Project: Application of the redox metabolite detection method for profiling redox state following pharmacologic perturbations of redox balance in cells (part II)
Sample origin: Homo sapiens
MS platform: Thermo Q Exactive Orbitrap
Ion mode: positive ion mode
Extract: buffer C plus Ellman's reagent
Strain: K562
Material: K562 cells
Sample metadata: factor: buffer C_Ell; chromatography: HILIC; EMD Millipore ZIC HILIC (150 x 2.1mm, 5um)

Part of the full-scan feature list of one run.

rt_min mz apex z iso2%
12.39 278.202 5.8e4 - -
12.39 238.180 5.8e4 - -
12.39 172.133 5.8e4 - -
12.39 786.598 5.3e4 - -
12.39 522.987 5.2e4 - -
12.39 152.128 5.2e4 - -
12.39 153.091 4.7e4 - -
12.43 505.960 6.0e5 - -
12.43 621.317 5.5e5 - -
12.43 505.974 3.5e5 - -
12.43 621.693 2.8e5 - -
12.43 521.937 1.2e5 - -
12.43 507.961 1.2e5 - -
12.43 527.956 1.1e5 - -
12.43 706.225 7.1e4 - -
12.43 625.919 5.6e4 - -
12.43 867.945 5.1e4 - -
12.43 619.914 5.0e4 - -
12.47 306.092 3.7e5 - -
12.47 185.128 2.1e5 - -
12.47 616.080 1.5e5 - -
12.47 191.139 1.4e5 - -
12.47 371.013 1.3e5 - -
12.47 495.074 1.2e5 - -
12.47 328.074 1.2e5 - -
12.47 112.050 1.0e5 - -
12.47 617.063 8.4e4 - -
12.47 351.150 6.6e4 - -
12.47 546.986 6.6e4 - -
12.47 639.047 4.8e4 - -
12.47 230.174 4.8e4 - -
12.50 709.933 1.1e6 - -
12.50 369.249 9.6e5 1 -
12.50 709.790 7.7e5 - -
12.50 710.363 4.3e5 - -
12.50 828.255 4.2e5 - -
12.50 70.065 2.5e5 - -
12.50 710.649 1.6e5 - -
12.50 177.061 7.9e4 - -
12.50 128.070 6.1e4 - -
12.50 392.995 6.1e4 - -
12.50 517.057 5.7e4 - -
12.50 170.092 5.6e4 - -
12.50 265.179 5.2e4 - -
12.50 275.037 5.0e4 - -
12.50 684.201 4.8e4 - -
12.50 139.112 4.7e4 - -
12.54 621.192 5.2e5 - -
12.54 344.184 2.3e5 - -
12.54 155.079 2.3e5 - -
12.54 828.589 2.2e5 - -
12.54 353.002 1.8e5 - -
12.54 827.754 1.6e5 - -
12.54 404.024 8.7e4 - -
12.54 310.310 5.0e4 - -
12.54 223.063 4.7e4 - -
12.57 527.941 7.2e4 - -
12.57 110.071 6.1e4 - -
12.57 141.091 4.8e4 - -
12.61 357.249 4.5e5 1 -
12.61 236.998 1.6e5 - -
12.61 179.128 9.4e4 - -
12.61 166.086 5.0e4 - -
12.61 169.122 4.8e4 - -
12.65 828.088 4.4e5 - -
12.65 709.646 3.5e5 - -
12.65 827.920 3.0e5 2 -
12.65 828.756 1.1e5 - -
12.65 250.050 9.3e4 - -
12.65 270.148 7.8e4 - -
12.65 706.081 6.5e4 - -
12.65 161.079 5.6e4 - -
12.65 172.097 5.6e4 - -
12.65 290.268 4.7e4 - -
12.68 239.138 1.0e6 - -
12.68 189.134 4.4e5 - -
12.68 384.966 2.5e5 - -
12.68 446.083 1.1e5 - -
12.68 157.080 9.1e4 - -
12.68 165.088 8.0e4 - -
12.68 316.187 7.9e4 - -
12.68 235.080 7.5e4 - -
12.68 383.217 6.0e4 - -
12.68 291.639 5.3e4 - -
12.72 206.055 3.1e5 - -
12.72 181.990 1.3e5 - -
12.76 345.049 9.3e4 - -
12.76 176.961 8.8e4 - -
12.76 259.938 7.4e4 - -
12.76 383.013 7.0e4 - -
12.76 154.086 6.2e4 - -
12.79 144.102 6.1e5 1 -
12.79 320.000 2.3e5 - -
12.79 464.940 1.9e5 - -
12.79 278.974 1.8e5 - -
12.79 304.023 1.5e5 - -
12.79 296.984 1.0e5 - -
12.79 72.081 7.9e4 - -
12.79 284.991 6.4e4 - -
12.79 220.925 6.4e4 - -
12.79 322.033 5.5e4 - -
12.79 440.267 4.9e4 - -
12.83 234.076 8.9e5 - -
12.83 142.948 4.3e5 - -
12.83 988.760 2.1e5 - -
12.83 442.958 2.0e5 - -
12.83 988.879 1.7e5 - -
12.83 499.950 1.4e5 - -
12.83 376.951 1.4e5 - -
12.83 363.923 1.4e5 - -
12.83 988.410 1.2e5 - -
12.83 112.112 1.1e5 - -
12.83 477.968 1.1e5 - -
12.83 933.997 1.0e5 - -
12.83 406.948 9.8e4 - -
12.83 232.042 9.0e4 - -
12.83 483.972 8.4e4 - -
12.83 360.973 8.0e4 - -
12.83 183.110 7.8e4 - -
12.83 406.145 7.7e4 - -
12.83 436.941 7.7e4 - -
12.83 398.933 7.0e4 - -
12.83 458.922 6.4e4 - -
12.83 300.201 5.5e4 - -
12.83 193.133 5.2e4 - -
12.86 160.075 4.4e5 - -
12.86 130.086 3.2e5 - -
12.86 988.818 1.8e5 - -
12.86 988.583 1.8e5 - -
12.86 243.157 1.7e5 - -
12.86 175.144 1.6e5 - -
12.86 933.551 1.3e5 - -
12.86 262.906 1.1e5 - -
12.86 177.102 8.8e4 - -
12.86 203.052 5.7e4 - -
12.86 382.955 5.1e4 - -
12.90 261.120 8.2e4 - -
12.90 356.158 7.8e4 - -
12.90 230.026 5.8e4 - -
12.90 372.215 5.5e4 - -
12.94 214.032 4.9e4 - -
12.94 319.160 4.9e4 - -
12.97 392.129 7.6e4 - -
13.01 988.703 3.3e5 - -
13.01 625.004 3.2e5 1 -
13.01 933.830 2.9e5 - -
13.01 933.775 2.3e5 - -
13.01 933.720 2.1e5 - -
13.01 988.996 7.3e4 - -
13.01 646.986 5.6e4 - -
13.05 598.067 9.9e5 1 5
13.05 603.023 7.4e5 1 -
13.05 422.035 3.7e5 1 -
13.05 988.644 2.5e5 - -
13.05 581.040 2.0e5 - -
13.05 933.607 1.9e5 - -
13.05 988.938 1.2e5 - -
13.05 617.947 8.6e4 - -
13.05 884.524 7.6e4 - -
13.05 618.987 6.1e4 - -
13.05 143.106 5.0e4 - -
13.08 884.682 1.3e5 - -
13.08 169.133 5.8e4 - -
13.08 378.113 5.6e4 - -
13.12 545.965 3.0e5 1 24
13.12 933.664 2.3e5 - -
13.12 933.887 1.9e5 - -
13.12 621.818 9.4e4 - -
13.12 431.383 7.1e4 - -
13.12 612.837 6.0e4 - -
13.12 278.202 5.7e4 - -
13.12 448.362 5.2e4 - -
13.12 153.091 5.1e4 - -
13.12 178.122 4.9e4 - -
13.15 563.976 3.8e5 1 16
13.15 561.943 1.9e5 - -
13.15 988.525 1.6e5 - -
13.15 567.962 1.5e5 - -
13.15 643.943 1.3e5 1 -
13.15 933.496 1.2e5 - -
13.15 934.055 1.2e5 - -
13.15 585.958 5.7e4 - -
13.19 455.080 4.8e5 1 -
13.19 545.980 3.7e5 - -
13.19 477.062 1.4e5 - -
13.19 586.993 1.1e5 - -
13.19 583.925 1.0e5 - -
13.19 665.925 7.5e4 - -
13.19 562.992 6.7e4 - -
13.19 212.086 6.5e4 - -
13.19 217.950 5.0e4 - -
13.19 166.107 5.0e4 - -
13.19 372.065 4.7e4 - -
13.23 988.583 1.2e5 - -
13.23 487.212 9.4e4 - -
13.23 125.071 8.9e4 - -
13.23 139.018 5.7e4 - -
13.23 406.948 4.7e4 - -
13.26 325.160 1.3e5 - -
13.26 444.031 7.9e4 - -
13.26 165.088 5.6e4 - -
13.26 431.383 5.0e4 - -
13.30 659.592 1.7e5 - -
13.30 660.132 1.4e5 - -
13.30 621.066 1.4e5 - -
13.30 137.064 1.3e5 - -
13.30 152.056 1.2e5 - -
13.30 203.006 6.2e4 - -
13.30 358.233 5.3e4 - -
13.30 198.127 5.1e4 - -
13.30 374.062 5.1e4 - -
13.30 131.162 4.9e4 - -
13.34 339.263 8.6e5 1 -
13.34 152.047 6.8e5 - -
13.34 154.044 2.3e5 - -
13.34 119.089 1.6e5 - -
13.34 203.183 8.8e4 - -
13.34 779.243 7.3e4 - -
13.34 257.153 7.0e4 - -
13.34 74.060 5.2e4 - -
13.34 265.179 5.1e4 - -
13.34 464.372 4.8e4 - -
13.34 186.912 4.8e4 - -
13.34 172.097 4.7e4 - -
13.34 167.106 4.7e4 - -
13.37 714.641 8.5e5 - -
13.37 779.882 9.9e4 - -
13.37 125.090 6.3e4 - -
13.37 198.097 5.7e4 - -
13.37 162.929 4.7e4 - -
13.41 612.621 1.6e5 - -
13.41 612.908 1.5e5 - -
13.41 137.076 1.3e5 - -
13.41 952.629 9.9e4 - -
13.41 857.768 9.3e4 - -
13.41 139.075 7.1e4 - -
13.41 218.984 6.4e4 - -
13.41 220.117 5.1e4 - -
13.41 177.957 4.8e4 - -
13.45 355.154 8.2e5 1 5
13.45 779.790 3.0e5 - -
13.45 612.693 2.0e5 - -
13.45 138.068 1.6e5 - -
13.45 659.514 1.4e5 - -
13.45 660.054 1.2e5 - -
13.45 237.196 1.1e5 - -
13.45 172.133 4.9e4 - -
13.48 129.138 1.1e6 - -
13.48 714.808 9.6e5 - -
13.48 779.608 4.4e5 - -
13.48 779.699 4.2e5 - -
13.48 659.824 4.1e5 - -
13.48 659.747 4.0e5 - -
13.48 779.334 3.0e5 - -
13.48 857.669 1.8e5 - -
13.48 612.765 1.4e5 - -
13.48 189.134 1.3e5 - -
13.48 231.069 1.3e5 - -
13.48 857.567 1.2e5 - -
13.48 952.520 1.2e5 - -
13.48 387.029 9.7e4 - -
13.48 255.097 9.2e4 - -
13.48 139.123 9.1e4 - -
13.48 509.090 8.5e4 - -
13.48 146.159 6.3e4 - -
13.48 152.128 5.1e4 - -
13.48 211.169 5.0e4 - -
13.52 714.725 1.0e6 - -
13.52 191.076 6.3e5 - -
13.52 714.892 6.0e5 - -
13.52 779.517 3.7e5 - -
13.52 659.670 2.7e5 - -
13.52 289.053 2.4e5 - -
13.52 137.066 1.8e5 - -
13.52 779.881 1.8e5 - -
13.52 311.034 1.4e5 - -
13.52 226.086 1.2e5 - -
13.52 399.143 1.1e5 - -
13.52 670.102 1.1e5 - -
13.52 209.074 1.1e5 - -
13.52 151.112 6.7e4 - -
13.52 267.058 6.4e4 - -
13.52 692.076 5.8e4 - -
13.52 283.036 5.5e4 - -
13.52 353.146 4.8e4 - -
13.52 305.018 4.7e4 - -
13.56 659.900 3.7e5 - -
13.56 715.059 3.1e5 - -
13.56 715.142 2.2e5 - -
13.56 857.367 2.2e5 - -
13.56 177.127 2.0e5 - -
13.56 147.106 1.4e5 - -
13.56 359.163 8.8e4 - -
13.56 216.631 7.9e4 - -
13.56 366.214 6.1e4 - -
13.56 331.164 5.5e4 - -
13.56 137.113 5.4e4 - -
13.56 383.216 5.4e4 - -
13.56 145.049 5.1e4 - -
13.56 429.141 5.0e4 - -
13.59 714.474 5.5e5 - -
13.59 779.425 2.8e5 - -
13.59 659.978 2.5e5 - -
13.59 612.836 1.9e5 - -
13.59 293.217 1.2e5 - -
13.59 988.468 8.0e4 - -
13.59 213.094 6.7e4 - -
13.59 139.077 6.1e4 - -
13.59 432.255 5.4e4 - -
13.59 154.123 5.4e4 - -
13.59 123.117 5.0e4 - -
13.63 129.138 1.0e6 - -
13.63 714.558 8.7e5 - -
13.63 84.081 6.1e5 - -
13.63 129.102 5.5e5 - -
13.63 218.186 4.8e5 - -
13.63 137.103 4.6e5 - -
13.63 857.467 1.8e5 - -
13.63 148.110 1.8e5 - -
13.63 621.067 1.0e5 - -
13.63 512.146 9.3e4 - -
13.63 273.652 8.9e4 - -
13.63 401.049 8.2e4 - -
13.63 210.108 7.8e4 - -
13.63 128.070 7.1e4 - -
13.63 238.179 6.6e4 - -
13.63 448.362 5.1e4 - -
13.63 215.094 5.0e4 - -
13.63 112.075 4.9e4 - -
13.66 304.065 6.1e5 1 -
13.66 367.134 6.1e5 1 -
13.66 468.181 4.7e5 1 -
13.66 714.975 3.8e5 - -
13.66 665.127 2.4e5 - -
13.66 612.692 1.8e5 - -
13.66 276.071 1.7e5 - -
13.66 286.055 1.6e5 - -
13.66 464.017 1.3e5 - -
13.66 147.119 1.3e5 - -
13.66 687.108 1.2e5 - -
13.66 194.044 9.1e4 - -
13.66 258.060 8.9e4 - -
13.66 225.052 7.6e4 - -
13.66 174.039 5.9e4 - -
13.66 261.242 5.5e4 - -
13.66 385.072 5.4e4 - -
13.66 114.055 4.7e4 - -
13.70 366.040 4.7e5 - -
13.70 360.032 1.5e5 - -
13.70 612.765 1.5e5 - -
13.70 555.146 1.4e5 - -
13.70 388.022 1.3e5 - -
13.70 709.646 9.5e4 - -
13.70 205.086 8.4e4 - -
13.70 163.075 7.5e4 - -
13.70 485.999 7.0e4 - -
13.74 714.391 2.1e5 - -
13.74 137.077 9.2e4 - -
13.74 137.066 7.6e4 - -
13.74 172.133 5.6e4 - -
13.74 212.086 5.6e4 - -
13.77 779.334 1.2e5 - -
13.77 203.006 6.7e4 - -
13.77 529.971 5.0e4 - -
13.77 290.268 4.9e4 - -
13.77 152.128 4.8e4 - -
13.81 828.587 7.5e4 - -
13.81 218.984 6.8e4 - -
13.85 128.953 2.1e5 - -
13.85 164.930 2.0e5 - -
13.85 266.966 1.2e5 - -
13.85 139.050 7.9e4 - -
13.85 186.912 6.9e4 - -
13.85 779.242 5.5e4 - -
13.85 384.966 5.5e4 - -
13.85 278.202 5.0e4 - -
13.88 235.169 9.7e4 - -
13.88 262.906 8.9e4 - -
13.88 70.064 8.8e4 - -
13.88 84.044 6.8e4 - -
13.88 143.106 5.8e4 - -
13.88 171.099 5.5e4 - -
13.88 211.169 5.3e4 - -
13.88 282.221 4.9e4 - -
13.88 539.992 4.7e4 - -
13.88 447.346 4.7e4 - -
13.92 127.061 1.6e5 - -
13.92 234.185 1.3e5 - -
13.92 82.014 7.6e4 - -
13.92 499.001 5.0e4 - -
13.96 317.059 2.6e5 - -
13.96 252.996 9.9e4 - -
13.96 339.040 8.8e4 - -
13.96 536.007 7.1e4 - -
13.96 90.091 6.6e4 - -
13.99 857.367 1.4e5 - -
13.99 828.421 1.1e5 - -
13.99 538.162 9.6e4 - -
13.99 127.039 7.8e4 - -
13.99 259.074 6.6e4 - -
